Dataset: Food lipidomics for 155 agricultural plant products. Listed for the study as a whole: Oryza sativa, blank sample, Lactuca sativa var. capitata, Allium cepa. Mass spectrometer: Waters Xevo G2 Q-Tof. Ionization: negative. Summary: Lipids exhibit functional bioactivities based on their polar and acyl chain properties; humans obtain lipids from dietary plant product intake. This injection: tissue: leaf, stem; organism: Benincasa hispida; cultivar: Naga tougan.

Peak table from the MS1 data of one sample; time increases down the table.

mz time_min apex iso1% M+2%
141.870 14.15 4.6e2 - -
106.044 14.16 2.9e2 - -
341.055 14.16 2.1e2 - -
197.812 14.17 5.5e2 - -
162.839 14.17 3.4e2 - -
134.868 14.17 3.3e2 - -
278.741 14.17 2.7e2 - -
257.819 14.17 2.6e2 - -
206.973 14.18 2.5e2 - -
322.719 14.18 6.4e2 - -
144.879 14.18 3.8e2 - -
341.913 14.18 2.7e2 - -
130.041 14.18 2.2e2 - -
158.974 14.18 2.1e2 - -
219.842 14.19 6.4e2 - -
261.893 14.19 2.8e2 - -
189.857 14.19 2.2e2 - -
107.025 14.20 2.6e2 - -
180.919 14.20 2.0e2 - -
142.880 14.20 2.7e2 - -
263.890 14.20 2.5e2 - -
221.846 14.21 4.4e2 - -
671.475 14.21 2.6e2 - -
132.873 14.21 2.5e2 - -
261.896 14.21 2.3e2 - -
322.713 14.22 4.0e2 - -
243.899 14.22 4.7e2 - -
141.868 14.22 2.0e2 - -
324.714 14.23 4.4e2 - -
160.841 14.23 2.9e2 - -
199.804 14.23 2.9e2 - -
106.040 14.23 2.2e2 - -
210.948 14.24 6.0e2 - -
106.043 14.24 2.5e2 - -
199.806 14.25 3.2e2 - -
206.977 14.25 3.1e2 - -
144.882 14.25 3.0e2 - -
168.893 14.26 2.2e2 - -
134.033 14.26 2.5e2 - -
116.029 14.26 2.5e2 - -
205.843 14.26 2.2e2 - -
278.742 14.27 2.2e2 - -
162.841 14.28 2.7e2 - -
257.815 14.28 4.3e2 - -
187.863 14.28 3.6e2 - -
141.867 14.28 2.5e2 - -
219.843 14.29 6.5e2 - -
320.717 14.29 4.7e2 - -
243.895 14.29 2.4e2 - -
255.825 14.29 3.9e2 - -
137.009 14.30 2.7e2 - -
224.829 14.30 2.5e2 - -
322.720 14.32 2.9e2 - -
142.887 14.32 2.3e2 - -
178.979 14.33 4.8e2 - -
210.954 14.33 3.4e2 - -
144.883 14.33 2.8e2 - -
134.866 14.33 2.5e2 - -
187.864 14.34 4.0e2 - -
189.859 14.34 2.9e2 - -
199.802 14.34 4.0e2 - -
322.716 14.34 4.2e2 - -
122.034 14.34 2.1e2 - -
257.817 14.35 5.3e2 - -
255.826 14.35 4.0e2 - -
123.054 14.35 2.2e2 - -
206.974 14.35 4.8e2 - -
132.871 14.36 2.5e2 - -
144.879 14.37 2.6e2 - -
189.861 14.37 2.1e2 - -
136.054 14.37 2.1e2 - -
134.036 14.38 2.6e2 - -
142.881 14.38 2.0e2 - -
107.027 14.39 2.4e2 - -
257.821 14.39 4.5e2 - -
320.717 14.39 2.6e2 - -
216.881 14.39 2.5e2 - -
137.007 14.39 5.4e2 - -
210.951 14.39 2.3e2 - -
187.864 14.40 7.3e2 - -
303.938 14.40 3.6e2 - -
243.896 14.40 3.3e2 - -
322.712 14.40 2.1e2 - -
130.040 14.42 2.4e2 - -
125.869 14.42 2.0e2 - -
199.804 14.42 2.5e2 - -
142.885 14.43 2.5e2 - -
180.846 14.43 4.8e2 - -
100.931 14.43 2.2e2 - -
199.808 14.44 3.0e2 - -
141.869 14.44 2.2e2 - -
206.976 14.44 2.1e2 - -
132.868 14.45 5.1e2 - -
123.057 14.45 2.4e2 - -
187.866 14.45 3.1e2 - -
255.825 14.45 4.0e2 - -
144.878 14.46 2.8e2 - -
162.839 14.47 3.2e2 - -
106.039 14.48 3.1e2 - -
107.024 14.48 3.4e2 - -
